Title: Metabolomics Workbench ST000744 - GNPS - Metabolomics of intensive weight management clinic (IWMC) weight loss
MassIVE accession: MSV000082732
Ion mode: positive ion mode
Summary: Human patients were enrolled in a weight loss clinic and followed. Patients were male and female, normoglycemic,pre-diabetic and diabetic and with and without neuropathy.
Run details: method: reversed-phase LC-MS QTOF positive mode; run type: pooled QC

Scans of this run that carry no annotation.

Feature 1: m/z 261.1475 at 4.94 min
m/z:
98.9753; 141.0067; 140.0005; 160.0038; 99.9815; 160.0397; 159.0330; 201.0244; 158.9933
relative abundance:
100; 79; 39; 21; 17; 14; 14; 10; 5

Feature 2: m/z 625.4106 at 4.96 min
m/z:
625.4193; 105.0686; 623.4040; 119.0893; 505.3579; 77.0403; 59.0639
relative abundance:
100; 7; 3; 2; 1; 1; 1

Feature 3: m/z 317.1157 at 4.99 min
m/z:
317.1155; 256.9644; 128.9500; 258.2527; 299.1815; 282.2106; 98.9761; 256.9858; 257.1368; 197.0470; 300.2616; 135.1167; 59.0611
relative abundance:
100; 13; 5; 4; 2; 2; 1; 1; 1; 1; 1; 1; 1

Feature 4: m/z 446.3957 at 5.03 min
m/z:
428.3884; 165.0904; 429.3746; 308.2997; 205.1243; 175.1122; 139.0721; 307.2954; 290.2957; 164.1078
relative abundance:
100; 70; 46; 7; 6; 4; 4; 4; 4; 3

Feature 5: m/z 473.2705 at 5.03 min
m/z:
473.2697; 417.1608; 413.2618; 413.2850; 59.0623; 417.2265; 301.1378; 417.1426; 415.2686; 59.0750; 147.1195; 361.0959; 88.1105; 117.0106
relative abundance:
100; 24; 20; 12; 10; 7; 4; 4; 4; 3; 3; 2; 2; 1

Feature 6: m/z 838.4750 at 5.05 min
m/z:
430.3711; 698.5186; 655.4866; 697.5187; 780.5441; 780.5804; 779.4930; 779.4343; 778.5234; 637.4688; 698.5514; 431.3667; 429.3661; 184.0691
relative abundance:
100; 94; 93; 90; 88; 79; 72; 67; 67; 61; 53; 50; 42; 38

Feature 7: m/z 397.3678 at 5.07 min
m/z:
397.3720; 119.0309; 285.1620; 95.0864; 245.2233; 119.0829; 85.0617
relative abundance:
100; 62; 34; 26; 21; 7; 6

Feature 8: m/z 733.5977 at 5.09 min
m/z:
675.5449; 184.0725; 733.5963
relative abundance:
100; 24; 20

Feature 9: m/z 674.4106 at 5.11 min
m/z:
616.1733; 184.0744; 657.4902; 616.1504; 277.2207; 639.4691; 327.2530
relative abundance:
100; 69; 38; 37; 17; 6; 5

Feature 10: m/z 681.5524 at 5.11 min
m/z:
681.5535; 622.4828; 498.4859; 621.3157; 509.1915; 468.4717; 474.4670; 565.2609; 565.2374; 492.4710; 639.3333; 664.4727; 279.1194; 679.3796
relative abundance:
100; 21; 12; 9; 2; 2; 2; 2; 2; 1; 1; 1; 1; 1

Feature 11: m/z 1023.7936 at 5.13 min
m/z:
1023.7994; 697.5247; 1005.6429; 675.5438; 519.5098; 184.0744; 518.4990; 675.5189; 698.5316; 638.4540; 676.5324; 697.5490; 713.5140; 536.5107
relative abundance:
100; 75; 51; 46; 30; 18; 18; 15; 15; 15; 10; 9; 8; 8

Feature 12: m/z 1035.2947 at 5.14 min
m/z:
1035.2981; 697.5286; 698.5233; 638.4506; 639.4496; 514.4589; 413.2531; 699.5158
relative abundance:
100; 86; 42; 17; 8; 5; 3; 3

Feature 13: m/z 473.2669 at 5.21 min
m/z:
473.2711; 417.1579; 413.2674; 59.0615; 456.4063; 438.4390; 413.2494; 147.1168; 361.0918; 267.2643; 147.0192
relative abundance:
100; 25; 24; 13; 6; 4; 4; 3; 2; 1; 1

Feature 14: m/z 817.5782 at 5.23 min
m/z:
219.1738; 564.3449; 782.5087; 688.3983; 632.3337; 346.1749; 744.4611; 217.1581; 260.1640
relative abundance:
100; 97; 48; 43; 31; 27; 25; 21; 9

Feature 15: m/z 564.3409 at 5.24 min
m/z:
564.3472; 219.1736; 260.1645; 346.1768; 529.4492; 547.4108; 413.3249; 355.0631; 203.1433
relative abundance:
100; 38; 24; 24; 4; 3; 3; 3; 1

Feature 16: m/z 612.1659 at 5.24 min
m/z:
612.1640; 281.0506; 355.0698; 297.0814; 595.1398; 223.0635; 207.0326; 299.0598; 267.0022; 373.0840; 265.0165; 371.1061
relative abundance:
100; 90; 81; 60; 30; 22; 11; 9; 7; 7; 3; 3

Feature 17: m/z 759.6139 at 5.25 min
m/z:
701.5607; 759.6121; 184.0730
relative abundance:
100; 24; 22

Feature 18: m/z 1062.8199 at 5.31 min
m/z:
723.5451; 1062.8350; 701.5484; 702.5569; 724.5587; 184.0725; 701.5756; 540.4575; 699.5442; 664.4622; 701.6035; 724.5324; 664.5103
relative abundance:
100; 66; 64; 27; 26; 21; 18; 15; 12; 12; 10; 7; 7

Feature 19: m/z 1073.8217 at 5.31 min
m/z:
723.5433; 1073.8234; 724.5473; 664.4713; 540.4829; 643.3112
relative abundance:
100; 51; 22; 16; 5; 3

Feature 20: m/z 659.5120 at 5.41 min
m/z:
659.5217; 518.4941; 500.4774; 641.4967; 598.4528; 598.4911; 262.2411
relative abundance:
100; 64; 25; 6; 4; 3; 2

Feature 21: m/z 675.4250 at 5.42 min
m/z:
675.4175; 184.0727; 657.5176; 617.1784
relative abundance:
100; 43; 3; 1

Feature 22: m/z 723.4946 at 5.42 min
m/z:
664.4708; 540.4752
relative abundance:
100; 63

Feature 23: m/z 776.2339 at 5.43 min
m/z:
776.2338; 371.1010; 355.0714; 445.1205; 429.0901; 741.1939; 281.0512; 503.1088; 341.0181; 223.0630; 297.0821; 266.9991; 519.1389; 184.0728
relative abundance:
100; 48; 42; 28; 25; 21; 19; 18; 16; 7; 7; 7; 7; 4

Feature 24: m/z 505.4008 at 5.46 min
m/z:
505.4048; 59.0614; 447.3915; 115.0844; 135.1177; 118.0479
relative abundance:
100; 20; 5; 2; 2; 1

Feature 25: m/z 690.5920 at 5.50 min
m/z:
184.0736; 185.0765; 672.5568
relative abundance:
100; 21; 4

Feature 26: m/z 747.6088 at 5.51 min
m/z:
747.6045; 689.5573; 184.0727; 743.5530
relative abundance:
100; 85; 35; 3

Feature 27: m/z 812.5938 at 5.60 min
m/z:
754.5357; 812.5854; 184.0729; 806.4949; 752.5326; 794.5929
relative abundance:
100; 98; 15; 5; 5; 4

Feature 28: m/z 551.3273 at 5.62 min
m/z:
551.3318; 439.2050; 495.2663; 383.1457; 327.0800; 379.4225
relative abundance:
100; 66; 51; 26; 15; 3

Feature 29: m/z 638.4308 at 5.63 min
m/z:
621.3135; 638.4334; 509.1873; 565.2448; 88.1130; 453.1220; 335.1842; 279.1152; 223.0502
relative abundance:
100; 39; 23; 18; 8; 6; 6; 5; 4

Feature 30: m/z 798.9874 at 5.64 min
m/z:
184.0745; 391.2905; 392.2769; 149.0221; 279.1560; 167.0368; 149.0311; 550.3583; 464.0154
relative abundance:
100; 92; 12; 9; 5; 4; 4; 4; 3
